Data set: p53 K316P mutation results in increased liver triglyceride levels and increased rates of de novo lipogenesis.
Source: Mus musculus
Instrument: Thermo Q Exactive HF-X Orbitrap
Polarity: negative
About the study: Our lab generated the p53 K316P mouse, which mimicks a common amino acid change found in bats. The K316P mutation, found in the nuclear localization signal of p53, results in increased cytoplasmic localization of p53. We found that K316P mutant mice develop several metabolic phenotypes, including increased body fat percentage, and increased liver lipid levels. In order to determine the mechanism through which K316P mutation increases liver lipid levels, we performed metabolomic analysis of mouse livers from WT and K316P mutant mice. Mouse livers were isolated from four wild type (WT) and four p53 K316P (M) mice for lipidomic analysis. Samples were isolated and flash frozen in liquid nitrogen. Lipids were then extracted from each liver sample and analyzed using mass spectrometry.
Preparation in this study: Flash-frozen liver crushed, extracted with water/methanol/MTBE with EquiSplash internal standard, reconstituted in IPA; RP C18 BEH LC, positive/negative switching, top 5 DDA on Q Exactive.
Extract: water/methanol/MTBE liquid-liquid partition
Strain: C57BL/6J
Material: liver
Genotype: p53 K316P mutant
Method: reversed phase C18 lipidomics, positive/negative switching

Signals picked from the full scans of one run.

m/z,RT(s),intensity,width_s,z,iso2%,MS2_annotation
826.6800,696,1.3e6,7,1,-,
822.6040,697,2.3e6,7,1,-,PE 42:4; C47H86NO8P [M-H]-
778.5777,699,1.4e7,5,1,-,
846.5653,699,1.6e6,5,1,-,
728.5618,700,5.3e6,7,1,-,
846.6703,700,1.1e6,5,-,-,
814.6429,703,1.4e6,7,1,-,
768.6373,703,1.3e6,5,-,-,
860.6404,704,7.2e6,8,1,16,C47H91NO10P-
780.5919,704,4.7e6,7,1,18,
730.5766,704,4.6e6,7,1,11,
800.6186,704,2.7e6,8,1,14,
910.6550,704,2.1e6,6,1,-,
834.6250,706,4.3e6,5,1,-,
704.5605,706,1.5e6,5,1,-,
774.6035,706,1.4e6,5,-,-,
993.6512,706,1.1e6,7,-,-,
857.6768,707,3.0e8,7,1,16,SM 42:2;O2; C47H93N2O6P [M+HCOO]-
797.6554,707,1.7e8,7,1,14,
1670.3539,707,2.8e7,5,1,60,
925.6643,707,1.3e7,7,1,13,
1738.3401,707,4.7e6,5,1,74,
847.6480,707,3.9e6,5,-,-,
874.6676,707,2.5e6,8,-,-,
849.6512,707,1.6e6,12,1,-,
754.5769,707,1.5e6,7,-,-,
863.6887,708,1.9e6,5,1,-,
799.6084,708,1.2e6,13,-,-,
803.6667,708,1.1e6,4,-,-,
1644.3382,710,1.8e7,6,1,53,
1712.3254,710,2.0e6,9,1,92,
771.6398,711,2.3e8,7,1,13,
644.5998,711,9.4e6,7,1,12,
821.6325,711,3.8e6,8,1,35,
848.6533,711,2.3e6,13,-,-,
886.6569,711,1.5e6,15,1,-,
680.6207,711,1.4e6,8,1,-,
831.6615,712,3.3e8,7,1,14,
1618.3219,712,3.4e7,7,1,58,
690.6053,712,1.7e7,7,1,13,
899.6484,712,9.3e6,8,1,15,
1686.3105,712,3.6e6,7,1,62,
756.5923,712,3.5e6,7,1,-,
832.0944,712,1.8e6,7,-,-,
680.5769,712,1.3e6,5,1,-,
1608.2927,712,1.1e6,7,1,98,
772.5873,713,9.2e6,7,1,18,
638.5738,713,7.6e6,5,1,-,
592.5684,713,5.6e6,5,1,-,
822.6001,713,1.8e6,5,1,-,PE 42:4; C47H86NO8P [M-H]-
664.5896,715,9.9e6,11,1,11,
618.5839,715,5.4e6,11,1,-,C40H77NO3 [M-H]-
854.6745,716,1.9e7,5,1,16,
808.6689,716,1.8e7,5,1,15,
844.6457,716,4.0e6,7,1,52,
654.5614,716,1.4e6,8,1,-,
922.6617,716,1.2e6,5,1,-,
871.6615,716,1.1e6,5,-,-,
782.6536,720,3.5e7,5,1,16,
828.6595,720,3.4e7,5,1,15,
818.6307,720,1.0e7,5,1,44,
896.6465,720,4.0e6,5,1,-,
620.6002,720,1.9e6,5,1,-,
800.6739,720,1.7e6,7,1,-,
877.7030,724,3.6e6,7,1,16,
834.6802,724,2.8e6,7,1,-,
774.6587,724,2.2e6,5,-,-,
817.6818,724,2.2e6,5,1,-,
871.6930,724,2.1e6,7,1,-,
811.6720,724,1.2e6,8,1,-,
664.6259,724,1.2e6,11,1,-,
637.5899,726,5.1e6,5,1,-,
678.6053,727,4.2e6,8,1,-,
632.5997,727,2.2e6,10,1,11,
726.5602,727,1.7e6,8,1,24,
638.6127,727,1.1e6,7,1,-,
845.6769,728,9.5e7,5,1,15,
785.6555,728,5.5e7,7,1,13,
913.6641,728,7.1e6,7,1,15,
1646.3539,728,5.8e6,5,1,65,
1714.3409,728,2.1e6,5,1,54,
835.6479,728,2.0e6,8,1,47,
862.6676,728,1.7e6,8,1,-,
981.6517,728,1.4e6,8,1,-,
652.5898,730,4.0e6,7,1,10,
606.5842,730,2.6e6,7,1,-,
828.6962,732,1.5e6,7,1,-,
874.7013,732,1.1e6,7,-,-,
756.5930,734,1.3e6,7,1,-,
842.6748,735,9.0e6,7,1,18,
796.6691,735,8.2e6,7,1,15,
832.6448,735,4.1e6,6,1,48,
938.6876,735,1.1e6,7,1,25,
910.6624,735,1.1e6,5,1,-,
758.6084,736,5.8e6,7,1,-,
682.5920,742,3.7e6,7,-,-,
760.6093,742,2.1e6,7,1,-,
684.5932,742,1.4e6,12,1,-,
736.6477,742,1.1e6,4,-,-,
859.6924,743,2.7e8,7,1,15,
799.6711,743,1.6e8,7,1,13,
692.6207,743,7.8e7,5,1,13,
646.6152,743,4.4e7,5,1,12,C42H80NO3-
1674.3846,743,2.8e7,5,1,57,
927.6798,743,1.3e7,8,1,18,
1742.3716,743,4.2e6,7,1,75,
849.6633,743,4.1e6,8,1,38,
876.6822,743,2.8e6,8,1,-,
390.3746,743,1.9e6,5,-,-,
218.7194,743,1.4e6,8,-,-,
708.6520,743,1.3e6,9,1,-,
1664.3580,743,1.1e6,7,1,-,
795.6298,745,1.9e6,7,1,-,
666.6055,746,7.5e7,7,1,12,
620.5997,746,4.6e7,7,1,11,
995.6670,746,1.8e6,11,1,-,
1810.3582,746,1.4e6,8,1,55,
656.5767,747,7.9e6,5,1,35,
734.5934,747,2.3e6,5,1,-,
683.5953,747,2.1e6,13,-,-,
364.3591,747,1.9e6,5,-,-,
1028.7716,747,1.3e6,4,-,-,
856.6901,751,2.2e7,7,1,16,
810.6845,751,2.0e7,7,1,16,
846.6609,751,7.6e6,7,1,39,
924.6770,751,1.9e6,5,1,-,
684.6090,754,2.0e6,4,1,39,
695.6403,754,1.3e6,6,1,-,
265.1481,755,3.5e6,95,-,-,
802.6901,755,1.5e6,5,1,-,
293.1795,755,1.4e6,82,-,-,
668.6209,757,2.9e6,7,1,-,
658.5946,757,2.0e6,4,1,-,
622.6154,757,1.7e6,7,1,-,
873.7103,758,5.3e6,11,1,16,
813.6877,758,3.2e6,12,1,16,
666.6421,758,2.0e6,6,1,-,C42H85NO4 [M-H]-
702.6187,758,1.4e6,6,1,36,
712.6483,758,1.3e6,6,1,-,
697.6115,761,1.6e6,7,1,11,
680.6212,762,1.6e7,7,1,12,
634.6157,762,1.0e7,7,1,10,
670.5927,762,6.9e6,7,1,35,
786.6395,766,1.4e6,7,1,14,
887.7244,772,1.6e6,7,1,-,
794.6232,773,2.4e6,10,1,18,
694.6371,776,5.9e7,5,1,13,
648.6316,776,3.5e7,5,1,12,
684.6083,776,1.3e7,7,1,35,
711.6274,776,2.5e6,7,1,12,
1351.1816,776,1.5e6,5,1,42,
762.6246,776,1.3e6,7,1,-,
793.5550,776,1.2e6,5,1,-,
392.3904,776,1.1e6,5,1,-,
1419.9348,780,2.7e6,10,1,-,
1445.9508,783,1.6e7,10,1,-,
1467.9316,783,3.8e6,11,1,97,
1495.9662,786,1.8e7,8,1,43,
1517.9481,786,4.0e6,8,1,47,
696.6517,786,2.1e6,5,1,12,
650.6463,786,1.1e6,5,-,-,
708.6520,790,1.3e6,11,1,-,
1520.9630,790,1.2e6,11,1,-,
1493.9471,791,4.3e6,7,1,-,
1471.9602,792,2.2e7,14,1,-,
1511.9193,792,1.7e6,5,-,-,
1417.9161,792,1.1e6,5,1,-,
1421.9499,794,7.0e7,7,1,45,
1443.9327,794,8.5e6,5,1,-,
1395.9327,794,7.0e6,8,1,39,
1447.9663,797,4.8e8,7,1,43,
723.4797,797,6.0e6,7,2,-,
1485.9184,797,2.3e6,14,1,-,
1469.9468,798,2.8e7,14,1,-,
1473.9811,802,5.1e7,8,1,42,
1495.9635,803,7.8e6,12,1,-,
1537.9352,803,3.1e6,16,1,-,
1523.9901,803,1.3e6,11,1,51,
1435.9662,805,3.1e6,7,1,41,
1500.9985,807,3.8e6,11,-,-,
1521.9766,807,1.4e6,11,1,-,
736.4878,807,1.3e6,8,2,-,
1445.9477,810,6.4e6,10,1,-,
1513.9419,810,1.3e6,14,-,-,
711.4797,810,1.1e6,5,2,-,
1423.9655,811,3.4e7,10,1,43,
1397.9488,811,6.2e6,8,1,51,
1449.9819,813,2.4e8,8,1,42,
1471.9628,813,2.7e7,11,1,-,
724.4873,813,5.3e6,19,2,-,
1539.9504,813,3.1e6,12,-,-,
1548.8984,813,1.2e6,8,1,50,
1487.9362,814,2.2e6,11,1,59,
541.0859,814,1.8e6,427,-,-,
1475.9961,816,5.3e7,8,1,44,
1497.9783,817,8.1e6,11,1,56,
1540.9563,817,2.5e6,12,1,-,
1565.9646,817,1.4e6,10,1,35,
1502.0104,818,3.2e6,8,1,41,
1437.9820,821,1.3e6,10,1,44,
737.4955,822,1.7e6,16,2,-,
1464.0002,822,1.5e6,7,1,42,
725.4952,829,1.1e7,8,2,-,
1176.8641,829,1.0e6,8,2,-,
1451.9970,831,5.5e7,8,1,42,
1473.9787,831,1.2e7,10,1,-,
738.5033,831,3.3e6,7,2,-,
712.4876,831,3.2e6,8,2,-,
1425.9818,832,2.0e7,10,1,42,
1478.0118,832,1.9e7,8,1,44,
1399.9653,832,4.7e6,11,1,38,
1499.9938,832,3.9e6,10,1,56,
1504.0270,832,1.8e6,8,1,41,
1421.9477,833,1.6e6,10,-,-,
1541.9667,833,1.1e6,10,1,49,
899.7362,845,1.1e6,5,1,28,
713.4956,847,3.0e6,8,2,-,
727.0050,847,1.3e6,8,2,-,
1427.9974,848,6.3e6,12,1,41,
700.4880,848,1.5e6,8,2,-,
1481.0318,848,1.4e6,11,1,16,
1401.9815,850,4.8e6,10,1,43,
1456.0206,850,1.1e6,14,1,-,
1423.9637,851,1.4e6,9,1,-,
1095.9066,855,1.5e6,7,1,26,
1069.8908,858,1.5e6,5,1,-,
1403.9970,862,2.7e6,14,1,38,
701.4949,863,1.2e6,7,2,-,
901.7520,865,1.1e6,5,1,-,
1123.9378,873,1.5e6,7,1,28,
930.8519,874,1.1e6,7,1,30,
1097.9221,876,2.7e6,7,1,28,
1125.9541,893,1.3e6,7,1,24,
932.8670,896,1.4e6,8,1,26,
265.1482,897,2.9e6,176,-,-,
325.1846,900,1.2e6,191,-,-,
1486.1664,908,2.0e6,6,1,58,
1554.2276,929,2.0e6,8,1,57,
293.1796,1001,1.4e6,173,1,-,
678.9792,1039,2.1e6,47,1,-,
